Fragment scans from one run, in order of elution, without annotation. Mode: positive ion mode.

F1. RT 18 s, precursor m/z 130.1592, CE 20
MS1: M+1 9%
129.1073 100.00

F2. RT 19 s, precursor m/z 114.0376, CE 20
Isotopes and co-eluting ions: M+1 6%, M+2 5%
103.0429 20.87, 114.0370 100.00

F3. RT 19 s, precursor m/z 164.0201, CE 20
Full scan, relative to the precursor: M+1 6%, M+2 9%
105.0382 100.00, 106.0409 90.87, 106.0788 24.52, 107.0400 13.71, 123.0803 57.71, 124.9619 13.71

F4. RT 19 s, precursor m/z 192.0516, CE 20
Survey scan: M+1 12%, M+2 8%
114.0401 58.64, 118.0631 8.12, 119.0549 6.64, 126.1302 10.33, 128.0586 100.00, 133.0319 7.38, 151.1088 8.86

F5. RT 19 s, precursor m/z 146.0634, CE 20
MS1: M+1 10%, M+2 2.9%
108.6512 100.00

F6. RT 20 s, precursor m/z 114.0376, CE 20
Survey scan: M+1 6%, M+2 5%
103.0439 100.00, 114.0388 100.00

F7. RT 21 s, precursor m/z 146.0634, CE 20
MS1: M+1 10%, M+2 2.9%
101.0296 100.00, 140.4010 95.21

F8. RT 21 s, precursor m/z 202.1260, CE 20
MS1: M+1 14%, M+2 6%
105.0273 75.78, 105.0392 42.43, 105.0717 27.27, 106.0237 31.81, 107.0019 30.30, 109.0825 30.30, 109.0929 39.40, 119.1038 45.46, 124.0395 89.40, 130.0554 62.11, 130.0656 100.00, 138.1253 62.11, 145.0902 59.08, 146.0581 36.35, 174.0895 34.84, 174.0998 73.05, 175.0560 37.89, 184.0267 48.49, 202.1297 92.43

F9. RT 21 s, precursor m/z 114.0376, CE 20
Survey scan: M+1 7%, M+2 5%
103.0458 79.64, 114.0385 100.00

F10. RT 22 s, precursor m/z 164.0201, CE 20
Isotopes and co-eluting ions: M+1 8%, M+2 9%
105.0376 42.92, 105.0438 60.01, 120.0528 100.00, 139.0507 70.02

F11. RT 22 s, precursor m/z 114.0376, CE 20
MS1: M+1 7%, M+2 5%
114.0377 100.00

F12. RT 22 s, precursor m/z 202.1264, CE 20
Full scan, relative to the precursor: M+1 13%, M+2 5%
105.0376 71.68, 105.0769 48.34, 108.0863 89.99, 109.0900 79.98, 111.0062 31.67, 118.0631 50.00, 129.0211 41.67, 132.0771 75.00, 146.1019 100.00, 147.0811 33.33, 157.0496 31.67, 160.0851 35.01

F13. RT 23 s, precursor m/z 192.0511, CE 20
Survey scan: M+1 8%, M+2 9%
108.9035 40.92, 128.0564 40.92, 133.1099 100.00, 178.0559 52.29

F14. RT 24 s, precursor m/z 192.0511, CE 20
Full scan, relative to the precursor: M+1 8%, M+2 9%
103.0412 41.99, 106.0719 66.02, 107.0840 100.00, 108.9120 36.01, 118.0668 36.01, 133.0756 72.02, 165.0701 43.99

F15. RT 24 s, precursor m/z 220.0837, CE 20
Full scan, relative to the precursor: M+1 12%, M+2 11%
101.0362 11.80, 103.0563 11.24, 105.0308 18.54, 106.0269 11.24, 106.0785 11.80, 107.8843 10.68, 108.0803 100.00, 108.0891 15.17, 115.0464 17.42, 122.0949 10.11, 122.1060 14.05, 123.1063 85.40, 126.0347 12.93, 126.1256 11.24, 130.0635 13.49, 142.9395 11.24, 148.0558 11.80

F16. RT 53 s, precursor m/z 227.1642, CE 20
107.0743 36.74, 111.0447 100.00, 112.1087 48.97, 121.0642 61.23, 121.0999 85.69, 125.0536 91.85, 126.0693 51.03, 135.1201 51.03

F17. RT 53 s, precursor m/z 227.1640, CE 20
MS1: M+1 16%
105.0333 14.28, 107.0524 15.04, 107.0774 15.78, 107.0886 47.36, 110.0779 26.32, 111.0514 18.04, 125.0542 100.00, 126.0601 22.56, 151.1050 16.54, 171.0753 17.30

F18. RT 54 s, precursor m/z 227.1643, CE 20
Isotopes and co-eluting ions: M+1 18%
107.0860 27.27, 109.0638 27.27, 110.0735 26.15, 111.0432 100.00, 112.9735 22.73, 115.9174 54.54, 126.0605 28.42, 135.0874 25.00, 145.0797 27.27, 145.1122 29.54, 181.1105 22.73, 184.1068 22.73

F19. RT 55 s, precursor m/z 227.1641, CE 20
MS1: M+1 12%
107.0778 34.47, 107.0860 100.00, 108.0879 37.94, 111.0111 34.47, 111.0814 41.38, 113.0480 48.27, 144.0900 63.82, 145.0989 39.65, 163.1035 37.94, 198.0905 44.82, 202.0839 31.03

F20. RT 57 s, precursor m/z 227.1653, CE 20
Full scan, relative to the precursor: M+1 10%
107.9622 32.40, 111.0413 28.17, 111.0490 28.17, 125.0537 40.84, 129.0765 29.57, 135.0788 35.21, 135.1230 39.43, 143.9841 36.62, 145.1056 100.00, 198.0986 46.48

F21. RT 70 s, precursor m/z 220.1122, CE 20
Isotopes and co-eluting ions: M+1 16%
105.0338 5.40, 115.0499 58.50, 115.0583 19.23, 115.1288 3.27, 116.0616 11.22, 116.0674 9.48, 127.9916 3.27, 128.0633 100.00, 129.0641 6.54, 135.1077 3.11, 137.9366 3.27, 142.0647 22.08, 143.0748 86.62, 144.0780 21.75, 149.0204 4.58, 178.0755 3.11, 180.0836 3.60, 191.0860 3.27, 203.0838 5.23, 204.0842 13.90, 205.0696 3.27, 205.0854 3.27, 217.0902 23.34, 218.0944 22.41, 220.1101 65.92

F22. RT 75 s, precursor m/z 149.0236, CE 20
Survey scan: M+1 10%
100.0693 100.00

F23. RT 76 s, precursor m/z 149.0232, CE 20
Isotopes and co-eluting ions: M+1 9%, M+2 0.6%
149.0250 100.00

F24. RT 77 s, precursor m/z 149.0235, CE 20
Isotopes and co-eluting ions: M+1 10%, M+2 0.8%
100.7019 47.85, 149.0250 100.00

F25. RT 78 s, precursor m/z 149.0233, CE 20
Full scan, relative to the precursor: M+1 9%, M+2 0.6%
100.5593 30.76, 149.0228 100.00

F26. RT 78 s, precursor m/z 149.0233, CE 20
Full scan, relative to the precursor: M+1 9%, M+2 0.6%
121.0293 100.00

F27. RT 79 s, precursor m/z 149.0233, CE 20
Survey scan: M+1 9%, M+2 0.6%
121.0322 100.00, 149.0263 71.44

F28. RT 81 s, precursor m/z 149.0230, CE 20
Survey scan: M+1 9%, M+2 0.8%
113.6730 100.00

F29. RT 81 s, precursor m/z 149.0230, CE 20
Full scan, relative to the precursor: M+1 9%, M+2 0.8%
134.0618 100.00

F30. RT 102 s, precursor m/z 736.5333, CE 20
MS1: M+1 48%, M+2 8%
227.1863 100.00, 239.1710 13.75, 267.2454 16.00, 284.1928 44.17, 295.2453 15.21, 296.2329 13.40, 340.2643 12.81, 341.2605 11.00, 352.2394 16.21, 352.2635 29.00, 369.2750 11.80, 397.2830 20.41, 430.8144 14.40, 436.3216 32.23, 510.3677 44.02, 511.3585 29.00, 511.3989 10.41, 512.3740 10.61, 521.3365 14.21, 578.4404 13.11, 595.4559 24.82, 597.4612 15.21, 623.4475 24.82, 624.4348 17.80, 624.4849 16.00, 625.4418 14.61, 718.5363 9.79, 736.5423 86.62

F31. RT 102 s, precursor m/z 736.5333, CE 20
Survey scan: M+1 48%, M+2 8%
185.0751 15.32, 199.1685 9.28, 222.8395 14.72, 227.1749 48.44, 228.1822 9.13, 284.1962 42.70, 295.2364 17.22, 340.2430 9.52, 340.2619 9.42, 352.2549 26.95, 369.2811 13.99, 370.2819 11.49, 391.2537 8.39, 397.2640 11.63, 408.3369 7.95, 437.3466 8.39, 465.3335 11.19, 470.6845 27.39, 476.3632 7.81, 482.3604 36.89, 510.3377 7.95, 510.3617 41.89, 578.4414 21.11, 623.4453 12.46, 624.4672 10.31, 691.5101 14.58, 718.5046 10.03, 736.5330 100.00

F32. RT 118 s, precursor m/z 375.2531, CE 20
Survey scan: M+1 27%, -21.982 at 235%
105.0756 72.03, 109.1013 42.64, 117.0705 35.28, 119.0898 29.40, 125.0989 30.89, 128.0657 67.61, 129.0682 89.69, 130.0746 36.75, 133.1079 30.89, 135.1181 57.33, 141.9536 26.47, 143.0907 100.00, 145.0978 30.89, 145.1077 30.89, 147.1114 32.36, 150.0249 26.47, 150.8063 26.47, 159.1172 83.80, 162.1022 35.28, 167.0912 32.36, 172.0888 39.69, 181.0926 69.08, 184.1179 35.28, 184.1262 29.40, 204.0878 48.53, 211.1076 29.40, 217.0891 33.80, 361.1883 44.11

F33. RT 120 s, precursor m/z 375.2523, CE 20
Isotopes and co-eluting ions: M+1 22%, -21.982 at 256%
105.0697 52.65, 109.1016 73.69, 119.0849 63.15, 121.1060 65.77, 128.9614 52.65, 131.0856 47.38, 132.0948 76.31, 134.1002 65.77, 143.0894 63.15, 145.0961 86.85, 145.1051 63.15, 165.0615 63.15, 168.0893 100.00, 174.1057 57.92, 178.0762 52.65, 208.1279 57.92, 221.1221 55.27, 229.9734 78.93, 281.1223 52.65, 321.2829 57.92, 331.2596 100.00

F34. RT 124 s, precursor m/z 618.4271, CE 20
107.0788 80.03, 107.0850 60.16, 109.0672 43.75, 113.0928 90.28, 120.0953 25.68, 121.1080 41.67, 133.1002 29.76, 143.0892 26.54, 145.1038 100.00, 155.1005 35.06, 157.0986 89.21, 159.1037 46.19, 161.0927 31.59, 171.1117 83.01, 175.1124 88.87, 183.1156 33.69, 185.0981 34.72, 221.1334 29.30, 221.1563 28.27, 253.1632 83.01, 253.1891 25.00, 258.1380 30.91, 261.1604 56.59, 267.1903 25.00, 275.1452 25.68, 291.1763 60.74, 408.2695 37.50, 415.3120 32.30

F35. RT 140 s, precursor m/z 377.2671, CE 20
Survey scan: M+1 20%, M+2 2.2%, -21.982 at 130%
377.2633 100.00

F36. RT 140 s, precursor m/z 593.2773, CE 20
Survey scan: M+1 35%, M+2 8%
239.1626 2.27, 282.1288 1.88, 419.1876 1.64, 445.2037 2.66, 447.2165 6.38, 459.2247 2.95, 460.2090 2.78, 460.2295 6.62, 461.1853 1.79, 461.2264 4.53, 461.2487 5.94, 462.2456 4.27, 477.2305 1.43, 488.4597 1.61, 489.2075 1.43, 492.2655 2.33, 505.2172 2.52, 505.2398 3.67, 506.2347 1.93, 506.9014 2.15, 523.6697 2.39, 533.2543 30.81, 534.2549 8.89, 534.2866 2.30, 535.2308 2.48, 535.2557 1.64, 564.2485 1.49, 593.2774 100.00

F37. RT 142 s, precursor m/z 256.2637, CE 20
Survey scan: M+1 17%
102.0929 20.00, 116.1098 33.01, 121.9511 18.99, 133.1008 50.00, 148.0824 30.00, 197.1182 21.00, 200.1949 31.01, 232.0163 22.00, 256.2610 100.00

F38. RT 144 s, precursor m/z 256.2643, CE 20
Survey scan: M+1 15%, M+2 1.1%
102.0928 8.48, 149.0944 10.27, 155.9732 16.08, 256.2606 100.00

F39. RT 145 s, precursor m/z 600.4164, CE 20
105.0711 49.61, 107.0826 66.75, 119.0887 63.18, 121.1015 100.00, 123.0701 41.21, 131.0884 49.12, 133.1018 65.82, 135.0827 45.70, 143.0887 58.11, 145.1006 58.84, 147.1121 59.08, 157.1052 51.95, 159.1166 57.96, 165.0918 41.26, 167.1075 67.92, 169.0963 61.57, 171.1177 86.33, 173.1323 66.75, 183.1172 53.52, 197.1315 53.86, 209.1363 73.34, 211.1449 47.63, 221.1324 69.43, 223.1474 55.18, 225.1670 46.83, 233.1521 70.70, 237.1652 55.18, 277.1837 41.43

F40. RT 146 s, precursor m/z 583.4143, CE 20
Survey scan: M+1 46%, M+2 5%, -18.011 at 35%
107.0889 13.71, 109.0983 39.11, 119.0882 30.57, 121.0675 15.50, 131.0875 36.01, 133.1027 42.70, 143.0823 21.80, 144.0857 20.23, 145.1050 67.82, 157.1013 15.95, 159.1154 26.05, 171.1127 51.71, 173.0960 21.12, 173.1381 52.25, 197.1385 61.13, 206.1078 21.12, 212.1555 14.16, 221.1495 52.98, 249.1675 14.61, 257.1305 18.65, 257.1862 14.61, 269.1880 20.45, 316.2118 17.68, 317.2285 14.83, 325.1736 15.95, 375.2660 19.56, 506.3498 15.73, 583.4056 100.00

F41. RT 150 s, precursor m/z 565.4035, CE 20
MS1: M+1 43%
109.0990 11.35, 121.0993 16.25, 123.0769 11.16, 125.1384 9.99, 151.0460 10.38, 157.1044 27.00, 163.1130 10.18, 181.1205 19.23, 181.1312 13.66, 184.0697 100.00, 184.1412 9.59, 187.1462 20.17, 193.1093 12.72, 195.0803 11.16, 207.1232 9.79, 209.1403 15.86, 237.1658 18.20, 239.1878 23.29, 247.2467 18.37, 251.1333 16.64, 251.1777 10.77, 271.1536 13.11, 282.2911 13.85, 283.2775 26.42, 287.2313 12.92, 296.1599 13.71, 327.2155 17.03, 529.3973 13.90

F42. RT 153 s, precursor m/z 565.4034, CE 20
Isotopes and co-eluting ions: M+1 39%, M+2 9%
109.0651 42.85, 109.0984 17.27, 111.0773 34.79, 119.0881 61.18, 125.0625 58.59, 129.0725 18.31, 133.1038 32.96, 145.0807 19.04, 147.1154 17.94, 165.0886 38.48, 181.0967 17.94, 181.1160 100.00, 184.0769 80.52, 185.1317 44.31, 193.1026 17.58, 196.1236 21.24, 207.1195 26.64, 209.1335 21.97, 223.1547 27.47, 233.1521 19.41, 235.1422 20.51, 247.1793 20.87, 263.1792 39.11, 265.1941 18.68, 298.1654 22.94, 301.1993 30.76, 444.2979 21.24, 565.4086 83.89

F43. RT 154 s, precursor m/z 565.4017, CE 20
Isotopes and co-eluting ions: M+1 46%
109.1038 25.10, 119.0888 37.06, 123.0796 20.73, 125.0613 32.69, 133.1048 70.07, 137.0925 28.61, 143.0871 23.65, 145.1051 100.00, 159.1171 30.64, 163.1142 25.68, 167.1130 45.53, 169.1046 21.02, 171.1152 38.06, 181.1249 70.07, 184.0739 75.15, 184.0851 34.33, 201.1670 20.73, 211.1414 38.82, 213.1317 21.59, 233.1527 26.56, 235.1492 30.64, 247.1408 29.42, 249.1619 20.13, 263.1777 30.93, 283.2860 20.43, 301.2003 55.18, 468.3255 37.94, 565.4014 77.05

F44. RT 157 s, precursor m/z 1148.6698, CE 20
185.1229 23.08, 356.1520 30.62, 356.1664 100.00, 374.1725 31.49, 469.2450 92.14, 470.2565 22.95, 487.2590 44.46, 588.3051 56.79, 639.3141 37.23, 657.3263 32.10, 675.3029 15.83, 820.3577 18.07, 820.3951 38.21, 821.3840 28.03, 895.4477 21.88, 979.6218 22.14, 980.1288 31.59, 985.5050 17.52, 1015.1318 36.43, 1015.6318 53.03, 1016.1337 31.05, 1058.5917 22.24, 1071.6843 52.98, 1072.1893 55.91, 1072.6821 29.13, 1142.6959 43.02, 1143.6798 32.91, 1148.6649 20.53

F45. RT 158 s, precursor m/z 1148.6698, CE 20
273.1212 28.52, 356.1676 83.45, 374.1739 56.45, 469.2457 100.00, 470.2521 35.18, 487.2362 23.25, 487.2560 39.21, 570.3065 45.68, 588.2879 25.51, 588.3116 51.90, 639.3083 43.85, 657.3229 40.33, 730.4465 22.95, 820.3752 37.21, 820.4060 32.93, 979.6438 28.15, 980.1207 29.91, 980.6193 23.36, 1015.1014 32.13, 1015.1371 39.84, 1015.6378 89.36, 1016.1310 22.73, 1071.6642 70.36, 1072.1829 41.53, 1072.6912 34.03, 1128.2054 22.84, 1143.6714 25.56, 1148.6752 53.71

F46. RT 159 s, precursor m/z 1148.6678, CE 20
171.0675 26.05, 273.1315 35.84, 356.1512 30.69, 356.1668 92.29, 357.1691 26.20, 374.1663 62.94, 374.1790 28.17, 469.2416 100.00, 470.2484 55.22, 487.2522 51.66, 588.3087 45.24, 589.2980 35.45, 639.3181 67.38, 657.3245 45.34, 820.3880 82.42, 887.5641 26.76, 944.5956 25.05, 980.1210 37.18, 985.4102 30.05, 985.4720 33.57, 1015.6248 29.76, 1015.6648 46.88, 1016.1450 35.50, 1071.6808 34.35, 1072.1527 46.36, 1072.1979 32.03, 1072.6908 24.12, 1128.7468 24.54

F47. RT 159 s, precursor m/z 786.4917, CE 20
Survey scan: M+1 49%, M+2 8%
137.0596 11.63, 149.1000 4.17, 151.1119 7.61, 161.1006 6.26, 180.1123 4.59, 204.1407 5.00, 230.1690 16.26, 249.1866 7.91, 249.1974 5.33, 271.9395 7.61, 277.1783 100.00, 278.1738 13.61, 278.1869 16.33, 278.1998 18.02, 320.2188 10.95, 491.2833 8.65, 519.2958 3.86, 613.3778 9.80, 613.4322 75.68, 613.4623 34.47, 614.4306 7.51, 614.4619 18.51, 645.4721 76.32, 645.6870 12.83, 646.4832 16.58, 754.4720 8.24, 755.4526 18.10, 786.4803 66.99

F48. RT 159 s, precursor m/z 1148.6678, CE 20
356.1636 62.45, 357.1654 22.89, 374.1772 62.65, 469.2364 45.31, 469.2579 52.44, 470.2369 41.16, 487.2591 100.00, 570.2982 27.32, 588.2800 55.32, 588.3146 30.64, 639.3066 27.66, 657.3128 36.69, 657.3470 46.29, 733.3741 29.20, 820.3807 25.42, 820.4200 22.89, 821.3913 23.89, 944.6089 26.17, 979.5983 20.98, 980.1263 55.57, 980.6160 56.01, 1015.1434 37.30, 1015.6498 77.88, 1072.1678 34.89, 1128.7103 36.55, 1129.7352 33.76, 1143.3334 42.99, 1148.6522 38.06

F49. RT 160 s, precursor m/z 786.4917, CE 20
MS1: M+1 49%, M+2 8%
105.0654 4.91, 137.0592 5.56, 147.1170 9.66, 149.0289 8.35, 184.0804 6.55, 277.1377 5.40, 277.1745 51.06, 277.1874 45.66, 278.1698 7.77, 278.1854 21.21, 299.2327 8.51, 491.2559 20.29, 492.2631 10.47, 519.2945 7.36, 535.3030 6.06, 613.4434 100.00, 614.4304 12.93, 614.4556 8.67, 615.4633 17.84, 645.4662 67.32, 645.4871 33.42, 646.4462 20.01, 646.4773 27.96, 647.4785 8.18, 754.4438 14.89, 754.9410 5.40, 767.4822 7.20, 786.4886 57.06

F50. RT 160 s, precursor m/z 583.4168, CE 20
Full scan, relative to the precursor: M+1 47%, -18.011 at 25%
105.0724 51.51, 119.0807 23.61, 119.0886 48.88, 131.0881 65.38, 133.1094 24.24, 143.0862 62.30, 145.1046 62.65, 147.1222 41.19, 157.1028 74.41, 159.1205 29.42, 169.1009 35.30, 171.1307 53.96, 175.1441 41.19, 183.1186 100.00, 185.1326 34.94, 199.1445 38.75, 211.1498 35.64, 221.1546 64.36, 227.1508 36.33, 235.1533 33.28, 243.1282 29.08, 261.1689 25.61, 275.1913 23.88, 300.2118 26.29, 308.2018 29.08, 357.2189 91.70, 510.3278 48.73, 583.4216 67.53

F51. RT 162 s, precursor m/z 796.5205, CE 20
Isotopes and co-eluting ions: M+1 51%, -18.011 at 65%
117.0716 30.57, 121.1029 35.52, 129.0520 15.45, 145.1045 17.76, 149.1309 41.09, 171.1220 21.78, 183.9699 51.95, 184.0727 100.00, 184.0837 32.96, 213.1606 24.33, 215.1838 15.12, 231.1729 15.78, 261.2295 39.45, 281.1750 37.48, 307.2150 41.43, 307.2364 23.68, 329.2199 18.41, 335.2451 20.72, 337.2182 15.78, 495.2771 16.11, 501.3496 25.63, 582.4603 15.78, 583.3556 20.72, 583.4236 44.73, 584.4397 89.45, 584.4784 20.39, 650.4175 50.63, 796.5294 56.54

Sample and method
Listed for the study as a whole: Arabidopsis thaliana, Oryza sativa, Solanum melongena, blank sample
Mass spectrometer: Waters XEVO-G2QTOF
Title: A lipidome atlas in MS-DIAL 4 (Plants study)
